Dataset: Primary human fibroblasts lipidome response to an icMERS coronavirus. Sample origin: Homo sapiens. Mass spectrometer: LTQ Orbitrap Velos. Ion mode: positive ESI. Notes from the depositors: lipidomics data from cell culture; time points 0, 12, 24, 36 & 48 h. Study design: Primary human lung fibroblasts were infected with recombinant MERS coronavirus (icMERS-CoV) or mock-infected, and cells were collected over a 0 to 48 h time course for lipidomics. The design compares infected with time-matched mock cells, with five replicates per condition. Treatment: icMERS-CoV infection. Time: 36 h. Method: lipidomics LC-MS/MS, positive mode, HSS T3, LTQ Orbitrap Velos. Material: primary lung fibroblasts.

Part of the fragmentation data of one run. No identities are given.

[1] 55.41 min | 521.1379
strong (>30%): 505.1703 502.5678 264.2558
medium (5-30%): 504.5476 503.6127 490.5685 301.0191 299.0115 283.0534 282.1545 281.0172 265.2414
weak (<5%): 491.5762 417.0633 300.0811 256.1965

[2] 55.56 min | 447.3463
strong (>30%): 307.1806 289.0948 141.0749
medium (5-30%): 148.9438 99.0399 85.0776
weak (<5%): 431.2945 429.4392

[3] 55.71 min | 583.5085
strong (>30%): 565.5207 527.4102 279.2142
medium (5-30%): 547.4944 509.5486 491.4842 471.4195 425.5092 287.2780 285.1838 277.1987 271.1868 269.2489 267.1371 261.2280 203.1033
weak (<5%): 525.4377 305.3105 281.3291 259.1455 257.1343 215.1323 201.1827 187.1449 185.1455 175.0369 157.0152 135.0113

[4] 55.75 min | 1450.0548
strong (>30%): 726.6392 725.6387 724.6238 364.2955
medium (5-30%): 948.9288 947.9417 946.8480 707.7684 584.7003 583.6042 365.2916 362.4227 361.2759
weak (<5%): 929.7994 759.7240 758.7413 746.8030 733.8064 732.7510 706.6602 692.7784 690.6755 585.7830 484.4803 366.2957 363.3902

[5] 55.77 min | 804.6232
strong (>30%): 184.0733
medium (5-30%): 621.4846 619.5662 146.9818
weak (<5%): 745.4803 605.5472 599.4994 124.9997

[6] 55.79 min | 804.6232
strong (>30%): 746.6316 745.5259 619.6108
medium (5-30%): 663.5701 621.5457 605.6095 183.9826
weak (<5%): 786.7281 761.6183 622.6003 620.2536

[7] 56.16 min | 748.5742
strong (>30%): 183.9641
medium (5-30%): 705.5527 624.5457 364.2353 185.9384 184.9646
weak (<5%): 730.5257 704.5710 607.5510 385.2504

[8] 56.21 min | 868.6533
strong (>30%): 810.7115 683.7180
medium (5-30%): 809.6458 808.7002 490.4878 184.1093
weak (<5%): 850.8729 811.3894 770.8144 727.6982 682.7485 612.3212 504.4642 478.3835

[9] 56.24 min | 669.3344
strong (>30%): 652.2685 340.0457 295.2741
medium (5-30%): 650.8329 277.2813
weak (<5%): 295.8871

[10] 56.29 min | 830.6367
strong (>30%): 647.5002 184.0734 146.9818
medium (5-30%): 625.5179 125.0000
weak (<5%): 515.2487 489.2377 339.2899 248.1064 185.0768 119.0854 109.1010 95.0854 91.0538

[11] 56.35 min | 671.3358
strong (>30%): 654.2172 295.2772
medium (5-30%): 342.0018 340.0740 297.3697 296.2611
weak (<5%): 654.9135 652.6882 651.6165 341.0504 277.2396

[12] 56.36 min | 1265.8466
strong (>30%): 1248.0784 975.1016 958.9083 957.9581 956.7713 634.9199 617.0264 614.7796
medium (5-30%): 1207.8022 1206.1562 1159.6082 1158.5360 1147.8450 928.1813 861.8699 796.9597 795.0447 748.6839 634.2610 632.6984 628.6323 589.6662 467.2393

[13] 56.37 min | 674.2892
strong (>30%): 364.3430
medium (5-30%): 657.5498 656.6935 390.4658 311.3239
weak (<5%): 655.8372 617.7008 362.3280 336.4162 297.3582 296.3426 184.0005

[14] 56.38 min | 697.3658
strong (>30%): 599.5514
medium (5-30%): 680.5646 679.6785 678.6863 577.6169 573.5753 572.6006 311.3853 183.9810
weak (<5%): 677.9324 654.6961 653.6873 652.5499 641.6164 640.5639 639.7572 621.6622 616.3291 595.8391 570.6042 566.9415 469.5267 452.2879 424.4052 414.3926 323.2838 283.3066 185.9921

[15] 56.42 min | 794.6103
strong (>30%): 735.5452 653.6533 184.0166
medium (5-30%): 652.7353 632.7473 614.7111 611.5983 264.2612 185.0121
weak (<5%): 651.6677 616.7490

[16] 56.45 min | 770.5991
strong (>30%): 183.9938
medium (5-30%): 711.5463 710.5853 184.9794
weak (<5%): 586.5775 185.9736

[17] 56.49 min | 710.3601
strong (>30%): 586.6105 585.6055
medium (5-30%): 693.6524 692.8035 691.5051 667.7332 665.3957 654.6741 652.7236 651.6846 650.5928 647.6489 569.7248 564.7241 563.7899 555.6181 548.7844 530.7004 350.3865 264.2484 186.0779 185.1440 184.1460
weak (<5%): 673.9110 611.7682 605.5477 473.3907 400.4180

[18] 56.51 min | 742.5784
strong (>30%): 682.5743 601.5942 183.9860
medium (5-30%): 699.5721 698.5781 683.5597 600.7805
weak (<5%): 681.7083 502.3971 476.3733

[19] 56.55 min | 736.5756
strong (>30%): 184.0735
medium (5-30%): 186.0777 185.0769
weak (<5%): 124.9998

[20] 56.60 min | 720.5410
strong (>30%): 579.6133 183.9985
medium (5-30%): 578.6299 577.5687 184.9985
weak (<5%): 185.9944

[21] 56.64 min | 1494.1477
strong (>30%): 760.6932 734.7047
medium (5-30%): 1435.1544 943.7006 774.6777 761.6566 748.6758 735.6619
weak (<5%): 1436.1497 917.6686 775.6888 749.7102

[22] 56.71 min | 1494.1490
strong (>30%): 762.6870 761.7230 760.7548 736.6964 735.7121 734.7565
medium (5-30%): 1437.2236 944.7885 918.7319 776.7214 775.7074 774.6908 750.7893 749.7170 748.6967
weak (<5%): 1436.2448 945.7827 943.7512 919.7611 917.6864

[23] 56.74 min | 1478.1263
strong (>30%): 760.6646 718.6315
medium (5-30%): 1419.1780 943.8215 774.7231 744.6090 734.6694 732.6980
weak (<5%): 901.7032 748.7331

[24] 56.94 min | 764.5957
strong (>30%): 186.0777 185.0770 184.0735
medium (5-30%): 187.0813
weak (<5%): 124.9997

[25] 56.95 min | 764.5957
strong (>30%): 185.9905 184.9619 183.9804
medium (5-30%): 705.6518 378.2630 187.0262
weak (<5%): 746.6736 623.6556 498.5027 387.3616 188.1340

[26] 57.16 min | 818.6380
strong (>30%): 760.7068 633.6403 183.9828
medium (5-30%): 759.5198 677.6371
weak (<5%): 775.6585 761.7373 635.6844 552.4873 504.5660

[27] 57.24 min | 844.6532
strong (>30%): 786.7991 785.7303 703.6990 659.7067
medium (5-30%): 826.9282 784.8554 658.6933 183.9803
weak (<5%): 801.5060 787.5096 746.6964 682.7997 661.7756 657.6655 504.7043 185.0606

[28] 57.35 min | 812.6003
strong (>30%): 184.0322
medium (5-30%): 752.6538 627.7504 185.0817
weak (<5%): 753.6555 751.6404 628.7064 207.9462 186.0395

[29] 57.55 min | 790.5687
strong (>30%): 747.6057 649.6178 605.6553 185.0038 184.0154
medium (5-30%): 731.5919 186.0161
weak (<5%): 667.6266 187.0325

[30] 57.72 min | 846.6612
strong (>30%): 787.6758 705.6945 661.7150
medium (5-30%): 808.7617 788.7369 783.7564 663.7061 660.9089 184.0219
weak (<5%): 828.8680 809.8626 786.6284 782.7996 662.3229 659.8399 564.4247

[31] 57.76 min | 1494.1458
strong (>30%): 761.7014 760.6997 735.6862 734.7150
medium (5-30%): 1436.2999 944.8700 775.6988 774.7184 749.8401 748.6866 733.9384
weak (<5%): 943.7455 918.7902 917.6503

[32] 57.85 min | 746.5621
strong (>30%): 605.6492 184.0080
medium (5-30%): 683.2625 604.6627 603.6824
weak (<5%): 577.6138 185.0042

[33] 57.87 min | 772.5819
strong (>30%): 631.6642 184.0195
medium (5-30%): 729.6198 713.6046 712.7464 630.6995 629.7261
weak (<5%): 603.6580 184.9230

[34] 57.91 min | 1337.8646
strong (>30%): 1320.2568 1134.3969 1133.1915 1116.8247 1055.8397 971.7976 786.8318 630.8118
medium (5-30%): 1175.4326 1174.7810 1135.0441 970.8766 969.8698 954.9948 910.9416 851.9059 810.9091 792.9326 788.7518 786.0308 784.9386 761.7935 758.4865 734.6943 732.5740 727.6292 646.8674 552.7895

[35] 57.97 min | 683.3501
strong (>30%): 666.3312 340.0107 309.3066
medium (5-30%): 665.0350 627.5629 558.7006 552.8708 515.4764 459.2913 291.3641
weak (<5%): 664.0551 625.5383 621.9102 537.6850 536.6852 403.3823 283.3358

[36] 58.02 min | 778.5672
strong (>30%): 760.6810 394.3401 393.3442 392.3629 390.3185 386.3300
medium (5-30%): 759.6979 389.3808 387.3368 385.3487
weak (<5%): 637.7697

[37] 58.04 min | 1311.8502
strong (>30%): 1293.8397 1090.8860 928.8505 760.7192
medium (5-30%): 1294.9410 1149.9595 1055.6801 1028.7139 1024.8706 971.7068 873.2350 852.9467 825.6915 787.8469 786.6732 782.7853 774.6672 766.9374 744.9425 723.2477 685.5938 677.8075 622.8464 604.8564 588.4198 580.5629 528.2227 397.2502

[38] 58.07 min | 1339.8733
strong (>30%): 1176.8436 1135.9756 1119.0396 1082.2172 973.7170 850.8130 788.7745 787.9121 786.7430 760.8001
medium (5-30%): 1278.5552 1136.7522 1117.9672 1055.3955 955.9042 920.5764 899.7991 852.1390 809.7011 794.8740 784.8869 783.4634 772.7166 650.7449 630.7330 612.7141 580.9297 499.3817

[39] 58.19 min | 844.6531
strong (>30%): 786.7184 659.6957
medium (5-30%): 785.6665 682.8037 184.0497
weak (<5%): 826.8337 721.4803

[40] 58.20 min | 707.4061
strong (>30%): 690.3296 351.3941 322.0491 184.0340
medium (5-30%): 333.3822 185.0670
weak (<5%): 688.8324 688.0300 566.7272

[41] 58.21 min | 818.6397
strong (>30%): 633.7300 184.0540
medium (5-30%): 775.6460 760.7602 759.6852 677.6038 504.4947
weak (<5%): 758.8224 695.6539 635.7075 552.5330 505.4672

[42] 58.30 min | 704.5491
strong (>30%): 686.6722 366.3016 365.3199 364.3371
medium (5-30%): 685.6884 392.3342 391.3148 390.3126 341.3288 340.3330 339.3315 184.0256
weak (<5%): 563.6415 314.3744

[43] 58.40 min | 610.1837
strong (>30%): 355.0704
medium (5-30%): 418.9956 415.0372 400.9852 299.0621 285.0099 281.0515 266.9994 239.0953 221.0847 149.0451
weak (<5%): 489.0562 344.9772 326.9662 225.0433 167.0556 147.0658

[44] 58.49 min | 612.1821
strong (>30%): 357.0678 356.0709 355.0703 221.0844
medium (5-30%): 420.9930 417.0357 402.9832 401.9861 400.9846 301.0590 300.0616 299.0620 287.0068 286.0101 285.0097 283.0485 282.0513 281.0513 266.9995 239.0949 223.0810 222.0851 149.0450
weak (<5%): 416.0368 415.0367 268.9961 241.0917 151.0415

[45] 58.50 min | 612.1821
strong (>30%): 357.0929 356.1284 355.1021
medium (5-30%): 579.1678 373.1367
weak (<5%): 595.1573 371.1778 283.0628 281.0651 223.0501 221.0579

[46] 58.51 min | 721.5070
strong (>30%): 580.7842 184.0718
medium (5-30%): 704.7024 703.8130 663.7487 606.7853 597.7119 579.8902 464.4918 359.2797 262.1276 186.0524 185.0746
weak (<5%): 702.8703 679.6315 661.8010 647.9068 635.7006 632.4548 623.9160 578.7394 536.9573 339.3109 289.2296 213.0923

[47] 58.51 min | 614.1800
strong (>30%): 359.0656 358.0682 357.0676 356.0708
medium (5-30%): 419.0317 418.0348 417.0351 404.9796 403.9818 402.9823 355.0700 301.0594 299.0622 288.0072 287.0067 286.0096 285.0100 284.0498 283.0482 281.0503 268.9966 241.0916 239.0950 223.0810 222.0850 221.0845 151.0415 149.0449

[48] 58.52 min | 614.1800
strong (>30%): 359.1056 358.1286 357.1386
medium (5-30%): 597.2899 581.2316 356.1530 355.1516
weak (<5%): 375.1281 374.2219 373.1464 283.0713 281.1876 223.0918 221.0792

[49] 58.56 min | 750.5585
strong (>30%): 707.4991 184.0735
medium (5-30%): 609.5225 587.5389 441.2335 387.2901 361.2726 186.0772 185.0766 164.0086 146.9822 120.9660
weak (<5%): 626.5200 607.3931 435.8145 359.2604 313.0674 309.7729 278.8786 205.0002 198.0012 172.0380 140.0833 119.0855

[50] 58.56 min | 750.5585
strong (>30%): 707.6364 625.7458 390.4606 364.4025 184.0613
medium (5-30%): 732.6444 663.5695 627.7132 626.6542 609.8041 412.3599 392.3701 387.3439 361.3277 185.0948
weak (<5%): 708.6311 664.7218 651.9263 609.1944 607.5580 603.6140 484.3746 459.4829 360.1623 359.3468 186.0800

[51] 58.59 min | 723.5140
strong (>30%): 664.5708 599.6087
medium (5-30%): 663.5601 608.5950 577.5971
weak (<5%): 706.5835 705.6747 679.7429 184.0709
